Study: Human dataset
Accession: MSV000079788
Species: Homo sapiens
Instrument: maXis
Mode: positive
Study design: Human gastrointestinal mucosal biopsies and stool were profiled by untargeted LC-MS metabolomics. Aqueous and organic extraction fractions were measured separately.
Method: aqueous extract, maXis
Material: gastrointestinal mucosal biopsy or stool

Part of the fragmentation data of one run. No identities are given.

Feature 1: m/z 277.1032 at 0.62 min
m=75.926;h=12 / m=100.991;h=17 / m=108.071;h=13 / m=113.962;h=20 / m=124.991;h=16 / m=137.024;h=12 / m=137.987;h=13 / m=145.016;h=100 / m=149.025;h=23 / m=162.900;h=12 / m=163.002;h=13 / m=163.026;h=54 / m=164.031;h=12 / m=181.038;h=19 / m=189.043;h=26 / m=190.044;h=12 / m=194.940;h=12 / m=206.918;h=12 / m=207.053;h=28 / m=220.015;h=12 / m=233.069;h=45 / m=257.912;h=12

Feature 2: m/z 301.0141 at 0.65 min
m=107.059;h=9 / m=108.068;h=30 / m=159.079;h=7 / m=168.055;h=3 / m=169.064;h=10 / m=170.070;h=6 / m=185.081;h=57 / m=186.089;h=100 / m=187.093;h=10 / m=204.030;h=14 / m=206.029;h=6 / m=219.042;h=11 / m=221.058;h=56 / m=222.061;h=9 / m=223.054;h=18

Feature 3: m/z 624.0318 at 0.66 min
m=477.987;h=5 / m=540.005;h=12 / m=558.014;h=3 / m=622.029;h=100

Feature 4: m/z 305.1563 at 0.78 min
m=107.060;h=5 / m=108.067;h=9 / m=133.056;h=3 / m=136.061;h=5 / m=144.966;h=3 / m=159.079;h=4 / m=177.041;h=3 / m=182.030;h=3 / m=184.811;h=4 / m=185.079;h=22 / m=186.088;h=27 / m=187.092;h=10 / m=190.872;h=3 / m=206.027;h=6 / m=219.042;h=4 / m=221.039;h=6 / m=223.053;h=11 / m=224.057;h=7 / m=242.959;h=3 / m=252.814;h=3 / m=282.874;h=3 / m=305.156;h=100

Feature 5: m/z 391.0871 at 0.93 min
m=115.019;h=15 / m=145.018;h=24 / m=145.074;h=13 / m=149.022;h=16 / m=163.028;h=25 / m=171.029;h=16 / m=173.078;h=13 / m=189.043;h=33 / m=207.055;h=44 / m=225.064;h=11 / m=233.070;h=61 / m=234.083;h=20 / m=251.077;h=46 / m=277.094;h=100 / m=278.101;h=17 / m=279.090;h=14 / m=285.113;h=15 / m=307.138;h=11 / m=310.155;h=15 / m=327.165;h=14 / m=329.176;h=20 / m=347.188;h=14

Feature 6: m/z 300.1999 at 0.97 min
m=119.035;h=13 / m=131.114;h=10 / m=133.086;h=34 / m=136.060;h=100 / m=136.128;h=10 / m=138.045;h=10 / m=146.035;h=10 / m=151.995;h=10 / m=153.161;h=10 / m=157.998;h=10 / m=169.025;h=10 / m=177.112;h=13 / m=185.076;h=10 / m=187.006;h=10 / m=195.120;h=13 / m=218.990;h=10 / m=221.058;h=16 / m=238.994;h=12 / m=239.148;h=16 / m=254.901;h=11 / m=283.172;h=12 / m=288.164;h=10

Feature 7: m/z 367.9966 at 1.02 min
m=100.993;h=34 / m=114.091;h=14 / m=129.101;h=17 / m=142.996;h=21 / m=145.016;h=34 / m=149.022;h=23 / m=161.124;h=15 / m=163.027;h=25 / m=170.987;h=24 / m=172.044;h=18 / m=178.065;h=24 / m=189.043;h=60 / m=207.050;h=35 / m=226.938;h=16 / m=233.071;h=84 / m=251.080;h=27 / m=277.093;h=95 / m=278.106;h=17 / m=309.846;h=16 / m=318.148;h=15 / m=321.120;h=100 / m=322.116;h=20

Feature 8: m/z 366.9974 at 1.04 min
m=100.990;h=14 / m=117.070;h=12 / m=136.060;h=20 / m=145.017;h=40 / m=146.021;h=18 / m=152.151;h=15 / m=163.026;h=27 / m=164.057;h=12 / m=178.975;h=12 / m=189.043;h=78 / m=207.052;h=32 / m=225.064;h=15 / m=233.069;h=78 / m=233.111;h=16 / m=251.081;h=54 / m=259.083;h=17 / m=277.094;h=100 / m=297.121;h=15 / m=303.105;h=17 / m=319.189;h=13 / m=321.121;h=61 / m=322.123;h=26

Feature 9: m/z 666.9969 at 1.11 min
m=245.933;h=3 / m=249.073;h=3 / m=253.981;h=3 / m=290.931;h=3 / m=330.931;h=5 / m=422.902;h=3 / m=441.009;h=3 / m=472.954;h=3 / m=475.984;h=4 / m=477.981;h=7 / m=502.352;h=3 / m=504.327;h=3 / m=540.003;h=4 / m=602.017;h=12 / m=619.445;h=4 / m=620.688;h=3 / m=622.026;h=100 / m=622.133;h=4 / m=623.025;h=21 / m=623.108;h=5 / m=624.031;h=4

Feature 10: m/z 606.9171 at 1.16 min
m=114.068;h=12 / m=119.037;h=12 / m=136.061;h=100 / m=164.055;h=14 / m=194.060;h=10 / m=200.939;h=11 / m=204.089;h=11 / m=250.087;h=22 / m=287.921;h=12 / m=315.346;h=13 / m=329.846;h=12 / m=330.846;h=10 / m=348.870;h=16 / m=404.956;h=11 / m=425.847;h=11 / m=427.349;h=12 / m=446.872;h=15 / m=446.900;h=12 / m=455.426;h=11 / m=529.237;h=13 / m=560.910;h=24 / m=588.800;h=12

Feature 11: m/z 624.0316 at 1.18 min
m=477.989;h=4 / m=540.005;h=11 / m=558.014;h=3 / m=622.029;h=100

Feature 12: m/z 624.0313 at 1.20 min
m=475.991;h=3 / m=477.988;h=5 / m=540.005;h=11 / m=558.014;h=4 / m=622.029;h=100
